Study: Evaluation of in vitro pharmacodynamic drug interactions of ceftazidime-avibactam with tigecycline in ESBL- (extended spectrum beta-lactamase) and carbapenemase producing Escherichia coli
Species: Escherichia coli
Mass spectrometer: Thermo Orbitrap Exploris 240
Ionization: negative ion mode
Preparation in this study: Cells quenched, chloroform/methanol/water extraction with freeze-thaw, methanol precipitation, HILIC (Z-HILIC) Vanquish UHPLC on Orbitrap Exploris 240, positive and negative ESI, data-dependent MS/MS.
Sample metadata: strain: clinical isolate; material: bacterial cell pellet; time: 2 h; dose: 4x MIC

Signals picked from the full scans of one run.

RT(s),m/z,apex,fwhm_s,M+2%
283,115.040,4.9e5,4,-
283,157.052,5.6e4,3,-
284,83.025,5.1e5,33,-
284,167.837,3.5e5,8,-
284,90.010,6.0e4,4,-
285,163.841,5.9e4,23,-
286,115.040,6.5e5,6,-
286,61.018,2.2e6,13,-
286,146.966,7.0e5,13,-
286,106.041,4.8e5,3,-
286,182.989,5.2e4,178,-
287,298.130,4.8e4,167,-
288,136.863,1.6e5,9,-
289,61.018,2.2e6,4,-
289,73.030,1.1e6,12,-
291,146.966,8.8e5,4,-
291,169.089,1.5e5,3,-
291,255.224,6.4e4,16,-
291,182.922,6.1e4,4,-
292,141.017,1.6e6,32,-
292,156.991,3.7e5,15,-
293,171.095,2.4e5,3,-
293,150.042,1.8e5,6,-
293,243.160,1.3e5,13,-
294,106.041,8.9e5,2,-
294,169.089,6.1e5,3,-
294,124.052,5.5e4,5,-
294,182.922,5.3e4,7,-
295,241.120,1.3e5,7,-
295,61.021,6.9e4,2,-
295,255.242,4.6e4,85,-
296,132.868,9.1e5,68,-
296,170.086,1.6e5,9,-
297,255.225,7.6e4,10,-
297,357.153,7.6e4,9,-
297,346.054,6.4e4,11,-
297,246.075,5.8e4,12,-
298,134.866,2.8e5,69,-
298,223.799,1.6e5,29,-
298,344.058,1.5e5,9,-
298,221.801,1.4e5,15,-
298,179.038,1.3e5,28,-
298,147.045,1.1e5,10,-
298,321.101,7.8e4,29,-
298,347.052,5.7e4,9,-
298,125.899,5.7e4,89,-
298,278.001,5.6e4,27,-
298,61.018,2.3e6,9,-
298,132.868,8.8e5,3,-
298,252.095,5.8e5,13,-
298,598.516,2.7e5,90,11
298,268.069,2.3e5,11,-
298,654.579,2.2e5,64,-
298,379.147,2.0e5,7,-
298,376.154,2.0e5,9,-
298,308.127,8.7e4,8,-
298,388.074,7.7e4,19,-
298,357.175,7.5e4,89,-
298,63.993,5.5e4,100,-
298,72.009,5.1e4,7,-
299,169.089,1.2e6,7,-
299,153.065,1.0e6,8,-
299,134.865,4.9e5,93,-
299,626.547,4.4e5,86,9
299,363.174,3.9e5,8,-
299,255.070,2.8e5,13,-
299,136.863,2.3e5,11,-
299,106.041,2.0e5,3,-
299,303.959,2.0e5,11,-
299,346.027,1.4e5,18,-
299,171.089,1.3e5,8,-
299,328.081,7.1e4,11,-
299,155.874,6.2e4,117,-
299,271.043,5.3e4,11,-
299,238.079,5.2e4,11,-
299,138.860,4.7e4,31,-
299,61.018,2.2e6,3,-
299,141.017,1.5e6,4,-
299,228.051,1.2e5,12,-
299,423.182,6.1e4,8,-
300,305.956,2.4e5,11,59
300,312.104,1.2e5,12,-
300,298.963,6.4e4,10,-
300,445.176,5.1e4,10,-
301,61.018,2.2e6,6,-
301,356.172,3.6e5,95,-
301,255.224,8.5e4,11,-
301,235.954,8.3e4,36,-
301,309.952,5.3e4,11,-
301,170.063,1.2e5,7,-
301,313.931,5.6e4,13,-
302,146.966,1.8e6,10,-
302,141.017,1.7e6,3,-
302,171.834,5.5e4,11,-
303,136.863,2.3e5,14,-
303,168.836,8.3e5,12,-
304,156.991,4.4e5,14,-
304,106.041,2.7e5,3,-
304,227.104,2.5e5,8,-
304,355.188,1.1e5,99,-
305,141.017,2.0e6,6,-
305,146.966,1.7e6,4,-
305,132.868,8.3e5,14,-
305,176.826,9.8e4,10,-
305,290.100,7.0e4,7,-
307,201.026,1.4e6,16,-
307,282.252,6.0e5,310,-
308,168.836,9.8e5,4,-
308,112.986,1.1e5,292,-
308,137.105,1.8e6,3,-
308,130.087,4.9e5,3,-
309,61.018,2.3e6,5,-
309,267.233,1.3e6,277,-
309,306.058,5.3e4,6,-
310,73.030,7.2e5,3,-
310,243.062,2.4e5,6,-
310,277.123,7.9e4,7,-
310,232.119,7.1e4,7,-
310,131.091,6.2e4,3,-
311,156.991,4.0e5,4,-
311,255.225,7.6e4,18,-
311,61.021,5.8e4,3,-
311,146.966,1.7e6,5,-
311,257.140,4.5e4,7,-
312,106.041,1.5e5,2,-
312,228.065,4.5e4,10,-
313,130.087,2.3e6,4,-
313,295.094,8.3e4,11,-
313,138.988,5.0e4,11,-
313,61.018,2.2e6,6,-
313,290.181,6.4e4,7,-
313,313.172,5.8e4,8,-
314,73.030,6.9e5,8,-
314,297.198,1.2e5,7,-
314,125.901,8.6e4,145,-
314,233.093,4.7e4,6,-
314,235.082,1.7e5,10,-
314,279.116,1.6e5,10,21
314,343.166,1.4e5,8,-
314,295.264,1.3e5,146,-
314,272.968,7.6e4,11,-
314,272.099,4.8e4,8,-
315,168.836,1.2e6,7,-
315,132.868,6.5e5,7,-
315,219.108,5.3e5,10,-
315,136.101,4.3e5,8,10
315,222.082,1.3e5,11,-
315,212.091,1.2e5,10,-
315,225.796,8.2e4,11,-
315,137.108,7.9e4,7,-
315,270.972,7.3e4,9,-
315,357.207,5.8e4,6,-
315,137.127,5.7e4,8,-
315,139.109,4.9e4,7,-
315,392.156,4.6e4,6,-
316,316.079,8.8e4,8,-
317,156.991,4.6e5,7,-
318,61.018,2.1e6,4,-
319,156.991,4.4e5,3,-
319,164.058,5.3e4,9,-
319,141.017,1.9e6,9,-
319,146.966,1.8e6,9,-
319,106.041,1.6e5,3,-
321,170.833,2.2e6,19,11
321,201.026,1.6e6,12,-
321,168.836,1.5e6,6,-
322,174.829,4.6e5,9,-
323,146.966,1.9e6,11,-
324,201.026,1.7e6,3,-
324,121.030,1.4e5,242,-
324,141.017,1.9e6,6,-
324,255.224,6.9e4,12,-
325,61.018,2.2e6,4,-
325,73.030,6.6e5,15,-
326,132.868,6.6e5,11,-
326,179.038,1.1e5,10,-
326,156.991,5.1e5,9,-
327,61.018,2.1e6,3,-
328,171.834,1.8e5,3,-
328,136.863,1.7e5,16,-
329,61.018,2.2e6,4,-
329,168.836,2.2e6,13,-
329,242.078,4.7e4,6,-
329,176.826,2.3e5,18,-
329,180.924,1.5e5,24,-
331,132.868,6.3e5,20,-
331,269.212,2.1e5,284,-
331,106.041,1.1e5,2,-
332,122.025,2.8e5,6,-
332,244.897,9.0e4,16,-
332,224.871,6.8e4,53,-
333,198.853,1.2e5,17,-
333,255.225,6.0e4,22,-
333,201.026,1.7e6,13,-
333,174.829,6.6e5,20,-
333,243.899,8.3e4,9,-
333,203.845,6.0e4,16,-
334,61.018,2.2e6,8,-
334,274.093,2.5e5,6,-
334,337.089,1.6e5,7,-
334,222.874,7.4e4,20,-
334,182.922,7.0e4,14,-
334,136.863,1.7e5,8,-
336,171.834,1.5e5,11,-
337,146.966,1.9e6,5,-
337,136.101,1.5e5,3,-
338,61.988,1.4e5,4,-
339,73.030,5.9e5,8,-
340,130.087,1.0e6,3,-
340,136.863,1.7e5,4,-
340,176.826,1.7e5,8,-
340,295.094,1.1e5,8,-
341,65.015,1.7e5,124,-
341,297.198,7.6e4,6,-
341,212.091,6.5e4,9,-
341,219.108,4.1e5,9,-
341,227.140,1.9e5,13,-
341,235.082,1.8e5,8,-
341,179.038,1.1e5,21,-
341,313.172,4.5e4,6,-
342,61.018,2.2e6,8,-
342,130.087,1.3e6,6,-
342,136.101,3.9e5,8,-
342,272.968,1.3e5,9,-
342,222.082,1.3e5,9,-
342,136.108,6.7e4,9,-
342,343.166,6.0e4,6,-
342,314.064,4.6e4,7,-
343,279.116,1.5e5,9,16
343,270.971,1.1e5,10,-
343,274.966,6.2e4,10,-
346,61.990,4.9e4,3,-
346,61.989,5.0e4,9,-
347,73.030,5.6e5,6,-
347,198.853,8.9e4,12,-
348,168.836,1.9e6,11,-
348,172.832,3.1e5,38,-
348,182.922,5.4e4,16,-
348,176.826,1.9e5,6,-
348,136.863,1.6e5,10,-
350,61.018,2.1e6,2,-
352,73.030,5.5e5,11,-
352,171.834,1.9e5,8,-
352,225.088,8.9e4,5,-
353,203.083,9.1e4,8,-
355,61.018,2.3e6,9,-
356,132.868,5.5e5,9,-
356,156.991,5.4e5,4,-
356,173.831,2.1e5,17,-
357,296.074,1.5e5,7,-
359,146.966,2.1e6,31,-
360,176.093,5.7e4,6,-
360,179.038,9.7e4,13,-
363,132.868,5.8e5,3,-
363,227.104,5.8e4,6,-
364,182.922,6.3e4,16,-
365,136.863,1.6e5,13,-
365,173.831,3.0e5,6,-
365,171.834,2.9e5,13,-
365,255.224,4.6e4,21,-
366,73.030,5.0e5,3,-
366,245.895,5.0e4,11,-
367,136.863,1.5e5,3,-
367,243.899,1.2e5,17,-
367,203.845,7.7e4,32,-
367,167.837,6.0e4,10,-
367,169.834,5.5e4,9,-
368,197.852,2.3e6,31,15
368,61.018,2.2e6,7,-
368,217.878,9.0e4,29,-
368,119.947,5.9e4,17,-
368,229.145,5.5e4,8,-
368,132.868,5.7e5,15,-
368,137.025,1.0e5,5,-
369,201.848,4.1e5,31,-
369,242.967,1.6e5,73,-
369,200.850,9.7e4,30,-
370,61.018,2.2e6,3,-
370,195.855,2.0e6,32,-
370,73.030,5.3e5,12,-
370,192.856,8.1e4,14,-
370,182.922,4.6e4,6,-
371,199.849,6.1e5,31,-
371,190.859,1.4e5,12,-
371,61.021,5.6e4,4,-
371,163.841,5.1e4,8,-
372,173.831,3.4e5,12,-
372,165.838,5.5e4,8,-
373,282.085,6.0e4,6,-
375,179.038,1.1e5,28,-
376,654.579,8.7e4,11,-
376,388.074,4.5e4,8,-
376,212.786,8.7e5,6,-
376,241.802,2.1e5,6,-
376,156.054,1.8e5,9,-
376,243.800,1.6e5,6,-
376,180.813,1.5e5,6,-
376,239.805,1.4e5,6,-
376,598.517,1.2e5,13,-
376,262.728,1.0e5,4,-
376,627.551,7.7e4,11,-
376,224.763,7.1e4,4,-
376,331.874,7.0e4,4,-
376,245.798,6.3e4,6,-
376,182.811,5.4e4,6,-
376,347.079,5.4e4,6,-
376,278.001,4.8e4,8,-
377,146.966,1.9e6,11,-
377,214.783,1.5e6,6,86
377,178.816,4.7e5,6,-
377,218.778,4.3e5,5,44
377,236.061,3.7e5,9,-
377,176.818,3.3e5,6,-
377,239.035,2.1e5,8,-
377,260.730,1.6e5,4,-
377,78.919,1.5e5,4,-
377,258.733,1.3e5,4,-
377,80.917,1.2e5,5,-
377,333.872,1.1e5,4,-
377,212.016,9.5e4,8,-
377,335.869,9.1e4,4,-
377,222.765,8.7e4,4,-
377,346.027,7.2e4,9,-
377,153.061,6.9e4,9,-
377,256.735,6.4e4,4,-
377,264.727,4.9e4,3,-
377,155.057,4.5e4,6,-
378,61.018,2.1e6,2,-
378,289.922,4.7e5,7,47
378,287.925,3.5e5,8,-
378,148.044,2.1e5,8,-
378,180.814,1.4e5,6,-
378,296.069,1.1e5,8,-
378,312.047,7.7e4,6,-
378,153.054,2.2e5,9,-
378,626.547,1.9e5,11,-
378,252.035,1.2e5,9,-
378,293.917,9.5e4,7,-
378,331.105,8.9e4,6,-
379,156.991,5.7e5,19,-
380,282.929,7.5e4,12,-
381,171.834,3.4e5,3,-
382,137.105,4.2e5,28,-
383,61.018,2.1e6,4,-
384,141.017,2.1e6,61,-
384,73.030,5.5e5,10,-
384,173.831,3.7e5,6,-
386,254.080,1.5e5,4,37
386,351.971,1.2e5,5,-
386,322.077,5.3e4,5,-
386,61.989,4.5e4,14,-
386,281.099,1.2e6,4,1
386,171.834,4.2e5,3,-
386,353.968,1.4e5,4,46
386,288.193,1.3e5,8,-
386,291.168,8.9e4,6,-
386,264.149,7.2e4,7,-
386,88.040,7.2e4,9,-
386,437.215,4.5e4,3,-
387,61.018,2.3e6,3,-
388,156.991,5.7e5,10,-
388,61.018,2.2e6,15,-
389,136.863,1.4e5,7,-
390,146.966,1.4e6,9,-
390,170.829,6.5e4,9,-
391,73.030,5.8e5,6,-
393,136.863,1.5e5,3,-
393,173.831,4.1e5,8,-
393,158.939,1.1e5,76,-
394,154.058,5.5e5,3,-
394,89.024,4.2e5,95,-
394,223.799,5.8e4,36,-
395,171.832,6.7e4,13,-
395,209.949,1.7e5,24,-
395,136.863,1.4e5,3,-
395,243.899,9.2e4,24,-
395,170.829,7.5e4,9,-
396,134.866,2.8e5,26,-
396,73.030,5.6e5,12,-
397,190.859,2.6e5,32,-
397,217.878,8.6e4,30,-
397,245.895,5.0e4,13,-
399,328.046,1.2e5,4,-
400,132.868,5.7e5,16,-
400,255.230,5.5e4,5,-
401,201.026,2.2e6,64,-
401,170.829,9.2e4,13,-
401,213.125,8.4e4,7,-
401,61.020,6.2e4,2,-
401,61.987,5.0e4,9,-
401,89.024,4.5e5,6,-
401,198.853,9.7e4,8,-
401,170.863,5.0e4,9,-
402,171.834,5.3e5,16,-
402,127.001,2.0e5,125,-
402,170.837,8.7e4,15,-
402,221.801,5.1e4,35,-
402,173.082,4.9e4,4,-
403,156.991,6.8e5,9,-
403,175.828,1.7e5,35,-
